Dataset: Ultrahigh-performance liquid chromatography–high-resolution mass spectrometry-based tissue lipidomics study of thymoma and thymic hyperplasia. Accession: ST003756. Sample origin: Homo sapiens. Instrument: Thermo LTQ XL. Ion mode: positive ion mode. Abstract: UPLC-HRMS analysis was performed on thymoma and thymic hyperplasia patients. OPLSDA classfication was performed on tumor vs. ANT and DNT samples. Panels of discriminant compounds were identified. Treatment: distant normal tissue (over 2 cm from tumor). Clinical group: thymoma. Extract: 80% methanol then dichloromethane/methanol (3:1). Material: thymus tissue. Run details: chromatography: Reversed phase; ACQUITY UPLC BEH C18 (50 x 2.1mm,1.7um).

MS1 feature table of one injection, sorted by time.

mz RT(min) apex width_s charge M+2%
146.081 14.74 3.9e3 45 - -
823.663 14.75 1.0e4 7 1 -
518.455 14.75 4.8e3 30 - -
960.729 14.75 4.6e3 4 - -
608.595 14.77 1.9e4 6 1 -
948.782 14.77 1.5e4 17 1 -
871.643 14.77 1.4e4 7 1 -
878.696 14.77 9.1e3 8 1 -
802.714 14.77 8.2e3 4 - -
920.751 14.77 8.2e3 18 1 -
673.537 14.77 6.6e3 67 - -
640.620 14.77 6.2e3 44 - -
569.567 14.77 5.5e3 37 - -
653.652 14.77 4.7e3 4 - -
794.528 14.77 4.6e3 21 - -
709.512 14.79 3.2e4 57 - -
550.626 14.79 1.8e4 36 1 -
196.747 14.79 8.8e3 15 - -
718.595 14.79 7.8e3 31 1 -
847.621 14.79 7.5e3 12 - -
696.611 14.79 5.1e3 13 1 -
620.631 14.80 1.3e4 6 1 -
834.714 14.80 8.5e3 58 - -
600.517 14.80 7.6e3 48 - -
643.632 14.80 7.5e3 40 - -
833.705 14.80 6.7e3 8 - -
579.529 14.80 4.7e3 8 - -
848.694 14.80 4.5e3 28 - -
712.606 14.80 3.9e3 73 - -
776.651 14.80 3.8e3 6 - -
1044.764 14.80 3.3e3 15 - -
966.794 14.80 3.2e3 25 - -
634.611 14.82 6.3e4 6 1 -
679.668 14.82 9.1e3 8 1 -
722.626 14.82 7.4e3 11 1 -
273.493 14.82 6.2e3 30 - -
694.594 14.82 5.5e3 12 - -
663.451 14.82 5.4e3 27 - -
668.579 14.82 5.0e3 17 - -
540.532 14.82 4.4e3 22 - -
852.680 14.82 4.1e3 6 1 -
490.423 14.82 4.1e3 26 - -
846.714 14.82 3.4e3 11 1 -
755.655 14.82 3.4e3 33 - -
680.478 14.84 4.8e4 28 1 11
619.525 14.84 3.0e4 7 1 -
667.506 14.84 1.2e4 8 1 -
946.767 14.84 1.0e4 16 1 -
974.797 14.84 8.6e3 23 1 -
635.498 14.84 5.9e3 6 - -
879.743 14.84 4.4e3 18 - -
737.543 14.84 4.4e3 28 - -
952.756 14.84 4.2e3 7 - -
908.732 14.84 3.6e3 8 - -
636.627 14.85 6.2e4 8 1 6
876.724 14.85 7.1e3 14 - -
1001.820 14.85 5.2e3 14 1 -
586.538 14.85 5.0e3 39 - -
566.548 14.85 4.4e3 53 - -
824.693 14.85 4.1e3 51 - -
818.683 14.85 3.7e3 39 - -
205.074 14.85 3.7e3 49 - -
600.554 14.85 3.3e3 21 - -
666.601 14.87 4.0e4 8 1 -
694.631 14.87 1.1e4 7 1 -
854.696 14.87 8.0e3 8 1 -
996.304 14.87 4.1e3 8 1 -
162.148 14.87 3.6e3 28 - -
172.096 14.87 3.5e3 44 - -
146.117 14.87 3.3e3 22 - -
668.617 14.89 5.7e4 7 1 6
645.540 14.89 7.1e3 8 1 -
850.709 14.89 5.0e3 21 - -
601.520 14.91 3.6e3 37 - -
632.631 14.92 3.7e4 6 1 13
1136.801 14.92 2.7e4 5 1 26
677.689 14.92 1.3e4 6 1 -
1153.826 14.92 8.9e3 6 1 -
664.453 14.92 5.1e3 15 - -
123.055 14.94 6.2e4 233 - -
902.740 14.94 1.4e4 19 1 -
736.539 14.94 5.9e3 27 - -
112.075 14.94 4.6e3 13 - -
720.647 14.94 4.1e3 6 - -
610.538 14.94 4.0e3 49 - -
580.601 14.94 3.8e3 6 - -
724.605 14.94 3.5e3 50 - -
930.772 14.96 3.3e4 16 - -
956.788 14.96 3.1e4 10 1 -
651.674 14.96 2.6e4 6 1 -
928.756 14.96 2.5e4 11 1 -
904.757 14.96 2.0e4 20 - -
144.101 14.96 1.7e4 105 - -
798.678 14.96 1.4e4 7 1 -
568.564 14.96 1.3e4 41 - -
692.615 14.96 6.4e3 7 1 -
851.712 14.96 4.4e3 26 - -
744.667 14.97 8.2e3 8 1 -
134.986 14.97 6.9e3 47 - -
158.964 14.97 3.4e3 35 - -
716.637 14.99 9.5e3 9 1 -
933.710 14.99 3.5e3 7 - -
958.803 15.01 2.3e4 11 1 -
844.674 15.01 6.5e3 10 1 -
220.039 15.01 5.6e3 97 - -
877.729 15.01 4.4e3 16 - -
841.712 15.03 3.4e4 8 1 25
803.697 15.03 1.4e4 6 1 -
818.659 15.03 7.2e3 4 - -
244.190 15.03 3.8e3 25 - -
636.554 15.03 3.6e3 49 - -
940.793 15.04 4.1e4 14 1 -
196.751 15.04 1.0e4 6 - -
652.658 15.04 1.0e4 6 1 -
974.745 15.04 7.0e3 6 1 -
198.629 15.04 6.0e3 18 - -
861.734 15.04 6.0e3 22 - -
978.775 15.04 3.9e3 9 - -
912.762 15.06 3.1e4 23 - -
816.659 15.06 5.4e3 10 - -
917.715 15.06 3.8e3 11 - -
837.678 15.08 3.1e4 7 1 13
885.660 15.08 3.1e4 7 1 -
203.927 15.08 5.9e3 7 - -
644.635 15.08 5.3e3 43 - -
800.302 15.08 5.2e3 15 1 -
565.564 15.08 3.6e3 55 - -
667.669 15.09 4.5e4 6 1 10
634.647 15.09 2.7e4 7 1 -
604.599 15.09 9.8e3 7 1 -
631.618 15.09 5.3e3 15 - -
953.645 15.09 5.0e3 8 1 -
644.593 15.09 4.6e3 4 - -
858.714 15.09 4.3e3 40 1 -
815.624 15.11 4.9e3 6 1 -
781.671 15.11 4.5e3 52 - -
762.658 15.13 6.6e4 8 1 11
734.627 15.13 6.5e4 7 1 -
693.684 15.13 3.5e4 10 1 -
913.764 15.13 1.8e4 22 - -
114.065 15.13 1.0e4 92 - -
942.798 15.13 9.5e3 12 - -
482.951 15.13 8.2e3 7 2 -
687.551 15.13 5.8e3 9 - -
809.703 15.13 4.7e3 14 - -
835.718 15.13 4.4e3 31 - -
794.527 15.13 4.3e3 29 - -
870.691 15.13 4.2e3 8 - -
429.367 15.13 4.0e3 17 - -
312.016 15.13 3.8e3 32 - -
684.200 15.13 3.7e3 68 - -
618.286 15.13 3.6e3 16 - -
196.743 15.14 9.6e3 19 - -
746.626 15.14 7.1e3 33 - -
630.615 15.14 6.9e3 14 - -
923.770 15.14 6.3e3 16 - -
754.652 15.14 4.3e3 55 - -
738.621 15.14 4.0e3 77 - -
788.673 15.16 1.6e4 10 1 -
860.730 15.16 1.0e4 42 - -
251.143 15.16 9.0e3 147 - -
670.595 15.16 5.4e3 19 - -
112.075 15.16 5.2e3 4 - -
982.804 15.16 4.1e3 51 - -
684.646 15.16 3.8e3 17 - -
918.771 15.16 3.4e3 18 - -
910.745 15.18 1.5e4 9 2 -
950.798 15.18 1.1e4 21 1 -
196.748 15.18 9.6e3 16 - -
133.104 15.18 6.0e3 61 - -
884.730 15.18 5.0e3 26 1 -
624.233 15.18 4.5e3 45 - -
197.153 15.18 3.7e3 15 - -
280.096 15.18 3.6e3 51 - -
188.127 15.18 3.3e3 45 - -
988.794 15.18 3.3e3 18 - -
802.629 15.19 2.3e4 7 1 -
938.777 15.19 1.6e4 16 1 -
922.766 15.19 1.2e4 13 - -
768.668 15.19 9.3e3 23 1 -
796.699 15.19 7.4e3 13 1 -
265.195 15.19 6.8e3 98 - -
701.568 15.19 6.6e3 35 1 -
128.070 15.19 6.1e3 40 - -
692.650 15.19 3.7e3 8 - -
934.287 15.21 3.5e4 6 1 60
100.697 15.21 3.1e4 4 - -
100.808 15.21 2.6e4 4 - -
100.919 15.21 2.0e4 4 - -
957.267 15.21 8.8e3 5 1 61
784.640 15.21 3.4e3 4 - -
812.694 15.23 3.1e4 7 1 46
598.574 15.23 2.2e4 49 - -
760.642 15.23 2.2e4 21 1 -
822.715 15.23 1.2e4 14 1 -
848.730 15.23 5.3e3 17 1 -
908.773 15.23 3.2e3 11 - -
620.631 15.24 1.9e4 7 1 -
560.574 15.24 1.8e4 5 1 -
786.656 15.24 1.5e4 7 - -
637.658 15.24 1.1e4 6 - -
878.741 15.24 1.0e4 16 1 -
976.813 15.24 6.9e3 17 1 -
158.081 15.24 5.4e3 9 - -
665.688 15.24 4.7e3 5 - -
747.630 15.24 4.4e3 24 - -
924.785 15.24 3.8e3 22 1 -
597.598 15.26 1.3e4 56 - -
599.578 15.28 9.1e3 43 - -
196.741 15.28 8.4e3 8 - -
586.589 15.28 5.3e3 7 - -
874.648 15.28 4.9e3 11 1 -
663.673 15.28 3.7e3 6 - -
626.569 15.28 3.6e3 26 - -
751.660 15.28 3.4e3 9 - -
881.760 15.30 4.5e3 19 - -
874.747 15.30 3.3e3 29 - -
904.758 15.31 6.6e4 10 1 -
817.713 15.31 4.5e4 7 1 11
909.713 15.31 7.9e3 11 1 -
936.761 15.31 7.0e3 28 - -
668.652 15.31 6.8e3 42 - -
716.587 15.31 6.5e3 26 - -
198.637 15.31 4.6e3 20 - -
240.180 15.31 4.1e3 73 - -
958.804 15.33 6.0e4 9 1 -
624.626 15.33 2.6e4 39 - -
862.746 15.33 1.9e4 35 1 -
696.610 15.33 7.7e3 16 1 -
980.787 15.33 5.2e3 14 - -
829.713 15.35 6.3e4 12 1 11
930.772 15.35 5.4e4 10 1 -
935.806 15.35 1.7e4 10 1 -
812.673 15.35 7.0e3 15 - -
840.704 15.35 5.6e3 11 - -
935.727 15.35 5.2e3 12 - -
852.724 15.35 4.9e3 30 - -
228.195 15.35 4.2e3 63 - -
198.639 15.35 3.4e3 23 - -
370.293 15.35 3.2e3 11 - -
781.673 15.35 3.2e3 19 - -
960.819 15.36 2.1e4 19 1 17
136.061 15.36 1.1e4 56 - -
722.626 15.36 7.2e3 9 1 -
962.778 15.36 4.7e3 36 1 -
782.685 15.36 3.9e3 70 - -
618.614 15.36 3.5e3 10 - -
984.819 15.36 3.3e3 27 - -
596.595 15.38 3.7e4 54 - -
715.584 15.38 1.3e4 31 - -
681.684 15.38 1.3e4 6 1 -
964.793 15.38 7.8e3 22 - -
732.828 15.38 6.9e3 7 1 -
172.096 15.38 3.7e3 22 - -
992.824 15.38 3.7e3 35 1 -
669.656 15.38 3.4e3 19 - -
966.129 15.38 3.2e3 16 - -
664.657 15.40 9.6e3 10 - -
750.657 15.40 7.7e3 14 - -
893.717 15.40 7.0e3 10 1 -
774.656 15.40 6.8e3 11 1 -
813.679 15.40 5.8e3 14 - -
695.538 15.40 5.7e3 9 - -
176.106 15.40 4.2e3 38 - -
694.632 15.40 4.2e3 19 - -
666.637 15.40 3.5e3 14 - -
402.392 15.40 3.5e3 21 - -
647.555 15.41 2.6e4 7 1 -
919.731 15.41 6.9e3 12 1 -
884.849 15.41 4.7e3 4 1 -
990.809 15.41 4.5e3 36 - -
853.728 15.41 4.1e3 20 - -
607.561 15.43 4.5e3 11 - -
729.599 15.43 4.3e3 33 - -
244.190 15.43 4.1e3 30 - -
945.816 15.43 3.3e3 7 - -
137.045 15.45 3.6e4 408 - -
151.061 15.45 9.6e3 42 - -
668.616 15.45 7.5e3 10 1 -
965.796 15.45 5.3e3 25 - -
689.566 15.45 4.5e3 7 - -
151.096 15.45 4.1e3 9 - -
663.528 15.45 3.7e3 8 - -
388.340 15.47 5.0e3 50 - -
810.715 15.48 4.4e3 27 - -
120.065 15.48 3.8e3 42 - -
826.711 15.48 3.7e3 11 - -
937.824 15.48 3.4e3 16 - -
634.648 15.50 3.6e4 6 1 -
874.320 15.50 1.7e4 7 1 51
196.746 15.50 8.6e3 6 - -
608.632 15.50 6.6e3 6 - -
808.699 15.50 6.5e3 57 - -
679.704 15.50 5.6e3 6 - -
680.708 15.50 4.0e3 4 - -
886.746 15.52 2.6e4 17 1 -
833.840 15.52 7.8e3 7 1 -
838.746 15.52 7.3e3 8 1 -
846.691 15.52 3.9e3 5 - -
741.597 15.53 1.2e4 6 1 -
757.570 15.53 5.9e3 6 1 -
198.626 15.53 4.6e3 32 - -
1177.809 15.55 1.6e4 11 1 28
836.730 15.55 9.9e3 54 1 -
196.741 15.55 8.6e3 25 - -
178.036 15.55 4.3e3 51 - -
648.459 15.55 3.5e3 32 - -
838.689 15.57 6.9e3 13 - -
767.612 15.57 5.0e3 8 1 -
676.657 15.57 3.8e3 35 - -
203.052 15.57 3.6e3 91 - -
1008.305 15.58 2.5e4 6 1 77
108.921 15.58 1.8e4 4 - -
1031.283 15.58 4.8e3 5 - -
967.812 15.58 4.5e3 24 - -
143.081 15.58 4.4e3 14 - -
191.085 15.58 4.3e3 32 - -
1033.282 15.58 3.6e3 5 - -
161.070 15.58 3.4e3 46 - -
672.623 15.60 5.8e3 7 - -
301.140 15.60 3.4e3 49 - -
695.700 15.62 2.8e4 6 1 -
793.628 15.62 5.0e3 7 1 -
223.075 15.62 3.2e3 74 - -
744.651 15.63 7.5e4 10 1 7
934.804 15.63 4.8e4 10 1 16
906.773 15.63 4.7e4 9 1 22
880.756 15.63 8.4e3 10 - -
824.731 15.63 7.5e3 12 1 -
966.809 15.63 6.6e3 25 - -
632.630 15.63 6.6e3 11 1 -
560.574 15.63 6.4e3 6 - -
962.825 15.63 6.1e3 9 - -
911.728 15.63 4.7e3 11 1 -
198.629 15.65 5.1e3 13 - -
894.799 15.65 4.8e3 17 - -
732.613 15.65 4.4e3 19 1 -
812.672 15.67 8.6e3 6 1 -
830.659 15.67 6.9e3 8 1 -
909.791 15.67 6.5e3 14 - -
968.825 15.67 4.9e3 36 - -
794.509 15.67 3.7e3 14 - -
103.130 15.69 3.4e4 120 - -
960.819 15.69 2.8e4 12 1 -
325.219 15.69 8.7e3 20 - -
736.540 15.69 3.8e3 33 - -
864.762 15.70 2.2e4 23 1 -
698.626 15.70 9.6e3 12 1 -
760.859 15.70 6.8e3 11 1 -
338.340 15.70 4.4e3 42 - -
820.647 15.70 4.2e3 5 - -
855.740 15.70 3.6e3 11 - -
239.148 15.70 3.4e3 20 - -
864.704 15.72 1.8e4 6 1 -
158.081 15.72 7.1e3 22 - -
963.837 15.72 4.5e3 15 - -
131.117 15.72 3.5e3 31 - -
196.739 15.72 3.3e3 9 - -
944.825 15.74 6.4e4 11 1 16
162.148 15.74 6.1e3 29 - -
850.746 15.74 5.2e3 36 - -
876.762 15.74 4.9e3 37 - -
896.736 15.74 4.6e3 12 - -
969.828 15.74 4.4e3 35 1 -
794.521 15.74 4.0e3 18 - -
146.117 15.74 3.4e3 44 - -
352.247 15.74 3.3e3 39 - -
724.642 15.75 1.6e4 15 1 -
588.606 15.75 1.1e4 6 1 -
665.689 15.75 5.7e3 6 - -
100.075 15.75 5.6e3 44 - -
432.236 15.75 4.3e3 105 - -
921.748 15.77 5.7e3 7 - -
828.689 15.77 3.7e3 21 - -
840.705 15.79 3.0e4 14 1 -
778.689 15.79 2.5e4 11 1 12
750.657 15.79 2.4e4 12 1 -
212.149 15.79 7.5e3 33 - -
652.657 15.79 5.6e3 9 1 -
198.632 15.79 5.6e3 17 - -
890.719 15.79 5.6e3 12 - -
904.793 15.79 5.5e3 12 1 -
684.200 15.79 3.8e3 27 - -
696.683 15.79 3.4e3 24 - -
116.143 15.81 6.2e4 163 - -
868.736 15.81 2.1e4 12 1 -
196.743 15.81 8.0e3 8 - -
803.691 15.81 5.8e3 15 - -
932.825 15.81 3.5e3 11 - -
664.658 15.82 8.5e3 11 1 -
757.631 15.82 6.2e3 26 - -
879.781 15.82 3.7e3 38 - -
173.201 15.82 3.3e3 51 - -
324.216 15.84 6.0e4 75 - -
866.720 15.84 3.7e4 20 1 -
776.672 15.84 1.4e4 15 1 -
913.664 15.84 4.3e3 4 - -
272.937 15.84 3.8e3 51 - -
970.782 15.86 1.5e4 6 1 -
102.258 15.86 1.3e4 6 - -
